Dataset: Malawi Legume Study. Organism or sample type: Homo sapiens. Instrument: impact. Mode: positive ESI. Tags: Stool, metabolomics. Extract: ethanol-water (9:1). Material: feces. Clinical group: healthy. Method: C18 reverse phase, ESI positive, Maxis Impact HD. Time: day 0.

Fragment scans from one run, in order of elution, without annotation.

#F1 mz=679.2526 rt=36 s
196.855 5
250.964 5
268.111 6
319.895 6
337.105 59
338.107 9
339.108 10
347.928 6
361.010 5
365.137 100
366.103 6
366.134 18
529.965 5
590.251 5

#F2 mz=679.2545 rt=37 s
169.043 3
217.068 4
219.058 3
223.121 4
337.105 53
338.109 28
355.108 3
365.137 100
366.138 13
422.892 3
461.980 3
564.903 5
576.963 4
579.509 7

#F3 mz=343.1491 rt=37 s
105.032 12
157.098 6
163.074 100
164.079 12
173.954 5
197.014 6
210.108 4
218.968 7
249.037 7
261.021 5
308.091 5

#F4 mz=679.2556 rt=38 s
215.024 4
332.696 6
337.102 56
338.109 19
365.135 100
366.140 15
367.149 11
383.043 5
487.696 4
532.935 4
546.929 4
560.527 4
562.458 4
608.118 5

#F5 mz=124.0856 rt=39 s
81.070 5
84.961 8
105.034 6
116.004 11
124.087 100

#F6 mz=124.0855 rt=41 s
97.976 5
99.946 6
102.966 8
106.029 12
109.025 6
113.964 6
117.958 5
122.019 9
124.088 100

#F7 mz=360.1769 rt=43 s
86.097 9
105.033 13
106.027 7
123.052 13
150.061 8
163.074 100
164.073 12
170.983 7
229.089 10
231.171 9
244.978 10
314.167 9
328.123 8
355.944 8

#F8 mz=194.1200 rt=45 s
107.051 9
120.046 31
128.070 7
135.042 22
156.971 5
161.067 13
171.955 6
176.043 13
177.111 7
184.070 10
186.958 11
194.117 100

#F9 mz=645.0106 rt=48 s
107.064 14
149.057 67
218.965 14
262.959 18
296.164 19
335.107 21
337.106 100
340.877 16
434.962 15
455.893 18
472.193 22
555.887 16
629.571 16
645.005 62

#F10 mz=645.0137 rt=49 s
211.036 18
255.066 18
276.993 21
294.887 18
337.099 39
348.939 21
414.176 19
453.411 29
463.869 20
475.007 24
478.796 20
498.917 21
504.877 24
645.006 100

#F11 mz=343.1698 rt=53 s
105.035 29
163.076 100
164.079 22
170.032 5
188.040 4
191.045 4
198.920 10
204.972 5
222.946 5
231.062 6
241.007 7
245.070 5
268.012 4
295.062 5

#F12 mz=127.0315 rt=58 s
82.065 30
84.960 100
102.969 24
125.035 31

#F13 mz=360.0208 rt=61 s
105.031 15
123.045 8
163.039 8
163.075 100
164.080 11
218.099 7
263.002 7
269.298 7
294.064 9
296.914 7
304.136 9
343.114 7
357.985 8
358.204 10

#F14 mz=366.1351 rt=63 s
163.072 54
185.048 86
187.951 71
195.124 60
199.142 77
200.087 100
231.026 60
263.065 54
323.228 49
342.895 57
351.331 66

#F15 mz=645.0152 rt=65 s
149.066 100
150.979 41
252.924 49
292.027 46
320.980 42
334.184 53
337.114 41
376.032 41
391.904 47
502.813 46
513.023 42
533.910 51
554.036 51
617.949 44

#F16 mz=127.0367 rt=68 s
80.048 4
84.958 14
97.991 3
102.971 3
127.038 100

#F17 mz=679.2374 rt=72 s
125.031 11
219.042 8
337.105 95
338.079 14
338.109 14
343.003 10
352.884 13
354.883 8
365.133 100
366.144 29
367.135 20
448.909 11
458.490 8
524.677 11

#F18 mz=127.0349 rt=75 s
83.012 6
84.960 35
102.970 5
110.060 10
120.978 5
127.039 100

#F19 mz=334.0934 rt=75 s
105.032 9
149.059 100
150.061 15
151.069 2
151.087 2
207.025 3
249.023 2
250.941 2
262.984 2
291.164 3
294.824 3
334.098 5

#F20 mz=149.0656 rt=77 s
105.033 100
106.022 7
127.039 7
130.090 9
131.090 7
132.105 8

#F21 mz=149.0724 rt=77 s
88.085 19
95.037 12
99.006 14
105.035 100
130.083 12
133.105 8
136.979 9

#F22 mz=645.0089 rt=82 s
149.066 68
177.919 52
268.100 70
301.870 46
305.148 50
326.906 72
333.221 56
337.096 100
366.831 46
446.957 52
548.487 46
585.112 46
622.030 54
645.002 80

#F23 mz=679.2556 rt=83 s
244.099 5
258.908 5
284.812 6
337.101 72
338.101 17
363.005 5
365.134 100
366.132 13
410.811 8
472.747 8
480.461 6
507.113 6
620.838 7
642.823 5

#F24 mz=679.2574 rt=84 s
210.081 8
284.065 5
305.171 5
337.101 47
338.108 12
339.109 8
365.087 6
365.135 100
366.147 13
367.136 8
371.237 4
436.319 5
436.981 5
504.381 5

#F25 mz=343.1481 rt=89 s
105.003 7
105.035 24
162.962 6
163.073 100
164.080 9
164.922 6
179.982 7
200.031 7
214.955 8
260.958 7
261.938 7
269.046 9
298.986 6
312.946 12

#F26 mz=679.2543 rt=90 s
262.112 5
337.047 6
337.107 37
338.104 13
359.347 5
365.137 100
366.141 33
367.138 7
384.105 6
445.413 5
548.950 5
562.825 5
571.054 5
618.652 5

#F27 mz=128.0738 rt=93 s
80.050 23
83.050 32
85.039 23
110.054 34
128.071 100

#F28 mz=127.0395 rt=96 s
79.055 4
80.051 3
84.960 13
85.947 3
98.060 4
102.955 3
109.015 5
109.047 6
127.040 100

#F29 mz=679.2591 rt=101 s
244.103 9
249.084 6
333.081 5
337.058 5
337.105 54
365.133 100
366.140 59
367.128 6
453.956 6
500.891 7
505.141 6
545.071 5
546.643 6
570.416 6

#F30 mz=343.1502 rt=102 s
105.035 33
106.037 13
163.075 100
164.078 26
165.084 9
189.979 7
214.911 6
236.924 10
244.824 8
250.912 11
305.166 14
311.140 9
338.973 6

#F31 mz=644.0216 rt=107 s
149.062 100
213.940 66
329.023 74
337.106 81
399.082 79
410.087 72
420.876 72
449.519 57
507.875 60
564.575 68
568.878 74
594.127 60
602.011 77
640.997 60

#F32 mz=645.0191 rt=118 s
125.032 64
203.038 82
227.971 82
229.048 77
251.966 84
293.990 91
340.107 82
346.905 64
367.078 84
373.019 75
516.828 66
550.075 66
609.964 70
641.493 100

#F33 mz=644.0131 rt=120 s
149.062 22
186.076 8
240.014 11
307.896 13
319.982 11
332.068 9
337.103 28
347.110 9
510.119 9
526.396 8
567.135 9
602.022 9
642.014 8
644.011 100

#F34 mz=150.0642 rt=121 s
98.997 8
105.034 100
106.978 9
122.018 8
126.025 9
126.992 7
128.022 9
131.003 14
140.949 9
141.021 13
150.064 40

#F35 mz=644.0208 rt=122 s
179.111 10
207.011 6
208.990 8
225.954 7
285.947 7
304.021 9
337.106 13
351.675 6
438.969 6
524.204 8
622.029 9
640.996 8
641.502 8
644.012 100

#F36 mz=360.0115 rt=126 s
105.029 9
163.051 18
163.075 100
164.080 16
214.942 8
229.077 7
250.989 7
284.843 7
294.015 7
300.901 7
317.092 9
337.378 7
338.885 8
354.003 8

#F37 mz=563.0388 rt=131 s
150.067 6
271.029 10
292.973 6
293.013 100
295.003 19
295.114 6
326.990 6
332.128 6
344.999 9
367.857 7
392.044 6
404.661 7
484.558 6
515.023 7

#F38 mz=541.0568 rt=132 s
92.053 10
108.048 9
116.028 6
156.011 73
157.020 5
166.064 6
271.030 100
272.033 15
273.027 13
337.101 18
377.081 6
399.087 5
483.029 5
499.107 5

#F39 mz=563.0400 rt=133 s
191.060 8
259.023 10
271.031 16
293.013 100
294.022 19
344.991 8
363.014 20
376.814 8
409.215 8
423.993 9
440.457 9
459.017 10
482.975 8
545.703 10

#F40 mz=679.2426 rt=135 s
243.093 5
292.813 5
337.001 5
337.104 53
338.112 14
359.087 5
365.052 6
365.135 100
366.136 26
404.874 5
501.151 6
550.618 5
553.078 6
614.532 6

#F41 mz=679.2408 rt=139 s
243.103 4
337.102 49
338.106 8
338.131 4
350.951 4
365.072 4
365.134 100
366.139 18
437.086 4
471.965 4
514.431 6
542.488 5
564.173 6
665.786 4

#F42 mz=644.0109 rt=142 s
321.038 10
321.063 11
332.100 11
334.100 9
365.882 10
433.940 10
492.266 8
505.006 9
527.936 9
540.017 8
552.196 10
554.548 12
615.844 9
644.012 100

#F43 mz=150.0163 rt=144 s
105.032 100
105.118 11
115.995 11
132.004 13
132.104 15
144.027 9

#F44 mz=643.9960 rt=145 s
149.061 54
256.051 68
288.928 73
310.920 70
317.113 70
337.101 100
371.975 62
405.013 62
444.038 73
457.930 97
518.440 84
566.005 92
573.844 76
591.789 84

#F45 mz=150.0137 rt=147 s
89.060 21
105.032 100
107.011 21
114.092 18
128.016 21
132.102 39
147.008 26
150.015 25

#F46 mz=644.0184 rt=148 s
124.089 8
168.066 8
263.074 8
365.834 8
372.958 11
407.064 9
530.161 10
531.451 11
534.767 13
544.989 9
584.569 11
641.013 10
641.501 9
644.013 100

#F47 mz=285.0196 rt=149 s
92.050 33
108.044 17
141.120 8
152.023 6
156.009 100
157.014 12
178.061 7
190.103 7
198.075 9
207.011 6
243.075 6
246.925 7
283.100 8
285.018 54

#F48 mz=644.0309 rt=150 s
149.061 72
187.063 48
324.966 46
334.096 92
337.104 100
372.086 48
373.936 56
381.977 49
509.126 46
555.890 52
556.333 59
607.012 49
641.159 46
641.217 74

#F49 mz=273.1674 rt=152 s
83.048 8
144.954 8
164.993 8
165.069 8
177.006 8
179.020 7
187.149 8
207.007 9
212.088 8
220.066 10
231.141 6
251.004 9
253.009 7
273.165 100

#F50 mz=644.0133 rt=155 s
149.058 14
215.029 8
290.082 8
313.053 8
377.113 7
448.987 7
452.509 7
472.064 7
478.830 7
528.959 8
540.067 9
553.017 11
573.953 8
644.007 100

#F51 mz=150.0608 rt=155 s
105.033 50
114.936 10
142.030 9
150.063 100

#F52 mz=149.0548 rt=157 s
102.089 11
105.035 100
121.028 12
141.072 8

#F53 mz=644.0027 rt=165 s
279.025 13
283.945 14
329.160 15
371.066 12
392.097 10
409.269 14
417.731 10
533.019 12
541.868 14
602.026 11
622.024 12
637.984 15
640.961 12
644.007 100

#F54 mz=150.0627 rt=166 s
77.040 16
95.049 9
98.972 16
105.033 100
106.981 18
119.005 18
130.028 15
132.004 11
136.998 16
150.066 53

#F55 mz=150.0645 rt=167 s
78.043 11
99.005 11
105.034 100
106.042 21
110.005 12
110.060 10
119.016 15
121.028 9
122.018 7
123.081 11
132.005 8
136.045 17
150.061 55

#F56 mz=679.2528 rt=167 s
259.063 7
337.071 4
337.105 26
338.114 6
365.135 100
365.325 5
366.138 25
367.150 4
371.079 4
377.203 4
411.355 5
416.400 4
527.213 5
564.358 5

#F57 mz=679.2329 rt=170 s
173.946 5
337.109 43
338.109 6
351.977 5
362.709 5
365.092 6
365.136 100
366.141 17
367.137 5
379.966 6
397.019 4
460.927 5
606.105 4
622.036 6

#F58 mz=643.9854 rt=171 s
111.023 61
135.047 44
149.059 100
227.971 52
273.008 69
310.916 81
329.157 43
352.852 43
401.950 41
418.862 41
493.165 43
586.886 63
620.020 46
641.502 46

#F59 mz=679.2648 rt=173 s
75.878 4
312.179 4
312.922 4
336.978 6
337.104 46
338.108 10
345.980 5
365.137 100
366.064 5
366.144 25
441.985 5
442.415 4
506.713 6
512.137 4

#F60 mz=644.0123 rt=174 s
183.152 10
209.016 9
239.094 9
263.962 9
335.159 9
337.121 11
339.179 9
353.960 12
391.860 12
468.192 9
479.969 9
507.829 10
579.014 11
644.014 100

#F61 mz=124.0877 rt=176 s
99.945 6
100.015 6
115.045 10
124.087 100

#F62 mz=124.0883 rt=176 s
123.035 9
123.056 7
123.096 17
124.036 14
124.085 100

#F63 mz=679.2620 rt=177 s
127.036 6
249.051 8
301.111 6
337.104 100
338.107 30
341.112 8
361.915 6
365.136 94
366.138 27
367.143 8
455.232 7
467.200 7
533.529 6
674.976 6

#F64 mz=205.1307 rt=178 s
105.033 20
106.039 10
125.003 7
146.971 6
165.995 6
173.089 11
175.026 11
178.123 7
186.026 10
191.952 11
196.130 9
196.962 11
199.066 9
205.129 100

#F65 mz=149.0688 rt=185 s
105.035 100
106.033 10
120.989 6
125.007 8

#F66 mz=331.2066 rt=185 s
105.034 8
149.059 100
149.096 3
150.065 13
211.901 2
230.933 2
242.086 3
331.210 15

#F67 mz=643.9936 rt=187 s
135.002 67
203.066 74
251.036 60
256.890 74
315.993 76
393.195 60
457.770 100
463.010 62
524.979 69
532.279 64
547.023 60
561.149 86
602.007 83
641.311 90

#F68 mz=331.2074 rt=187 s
98.983 2
105.034 2
148.987 3
149.059 100
150.061 6
215.021 4
228.050 3
329.194 11
331.208 94

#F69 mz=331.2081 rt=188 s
105.034 4
149.059 100
150.060 8
310.020 3
329.186 5
331.208 85

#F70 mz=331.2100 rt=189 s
105.034 5
106.037 2
149.059 100
150.064 3
169.124 2
329.192 4
331.207 63

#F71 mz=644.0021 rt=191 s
149.061 7
264.988 7
284.990 9
305.137 7
365.121 7
384.835 8
399.946 8
428.951 7
453.984 8
482.250 8
497.134 8
534.050 7
640.944 14
644.010 100

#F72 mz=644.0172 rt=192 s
149.063 8
167.054 8
188.153 7
292.979 7
312.861 8
331.849 7
333.164 7
409.143 10
413.002 8
476.559 11
581.019 8
639.945 8
641.023 12
644.008 100

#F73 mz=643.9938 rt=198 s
149.060 100
229.168 46
429.209 25
463.563 26
468.318 25
481.943 23
491.876 36
494.459 21
508.895 28
511.414 23
548.013 26
555.529 23
587.119 48
641.361 26

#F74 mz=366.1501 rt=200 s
121.103 90
136.066 84
145.047 65
159.008 71
237.065 81
243.087 94
282.922 74
285.150 87
302.909 81
337.198 71
348.057 100
348.868 81
349.196 74
361.268 68

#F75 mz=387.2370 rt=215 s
145.099 11
175.131 10
178.999 9
205.009 8
252.180 9
259.030 9
262.104 11
279.178 8
287.100 10
309.735 9
354.223 10
371.254 8
374.876 8
387.234 100

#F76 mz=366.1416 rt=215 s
77.047 12
115.074 14
123.042 15
140.994 10
175.128 13
177.091 11
233.854 15
247.206 12
308.024 13
309.071 15
309.129 11
336.338 11
364.251 12
366.144 100

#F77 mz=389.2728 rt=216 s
109.064 20
173.134 44
197.131 37
218.063 19
227.169 19
253.192 29
272.212 22
311.199 28
335.234 40
353.235 49
354.260 29
371.257 73
372.263 31
387.234 100

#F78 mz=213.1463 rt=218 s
84.962 6
98.985 6
114.055 5
120.985 10
136.924 9
149.006 6
159.005 7
184.999 9
185.021 14
190.000 7
191.033 9
195.125 16
211.099 7
213.147 100

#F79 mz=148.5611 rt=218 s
91.993 11
95.051 13
97.005 8
99.004 5
105.034 100
132.057 10

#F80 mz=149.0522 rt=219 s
77.038 9
85.052 12
105.034 100
124.990 9
125.023 10
130.006 19
132.005 9
140.987 12

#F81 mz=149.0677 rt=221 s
95.088 6
105.034 100
106.038 9
115.981 6
122.021 5
134.057 6

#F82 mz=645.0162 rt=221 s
86.094 36
149.057 100
160.983 34
175.030 34
213.036 42
219.141 42
257.156 36
337.098 99
341.151 36
387.222 36
509.268 49
532.331 47
641.526 44
645.012 75

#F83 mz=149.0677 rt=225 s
105.034 100
119.043 14

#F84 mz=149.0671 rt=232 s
91.055 10
95.052 17
105.033 100
106.038 22
132.005 11
132.102 12

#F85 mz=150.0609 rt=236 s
97.989 16
104.011 23
105.035 100
120.088 17
124.085 20
126.015 14
144.980 19

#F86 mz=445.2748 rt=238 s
117.998 10
121.098 9
132.104 10
140.964 10
179.000 11
229.972 12
249.049 9
312.978 9
334.913 9
346.981 9
407.056 18
442.073 9
443.335 14
445.277 100

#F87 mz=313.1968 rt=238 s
81.072 2
95.083 2
105.032 12
119.084 3
149.059 100
172.926 2
190.171 4
266.912 3
272.935 2
313.195 20

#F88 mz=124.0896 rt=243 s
84.926 7
113.956 6
124.086 100

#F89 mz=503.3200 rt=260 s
84.961 8
117.997 8
215.021 19
234.051 7
238.983 9
253.968 7
255.133 8
271.994 8
345.066 8
391.052 8
443.146 8
468.011 7
470.054 9
503.320 100

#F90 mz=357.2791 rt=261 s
99.039 8
119.084 11
121.100 13
125.031 9
161.134 13
213.006 8
216.184 10
281.100 8
296.078 9
310.978 8
339.232 10
347.690 8
355.276 11
357.276 100

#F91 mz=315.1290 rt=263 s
85.032 2
105.034 11
149.059 100
150.063 17
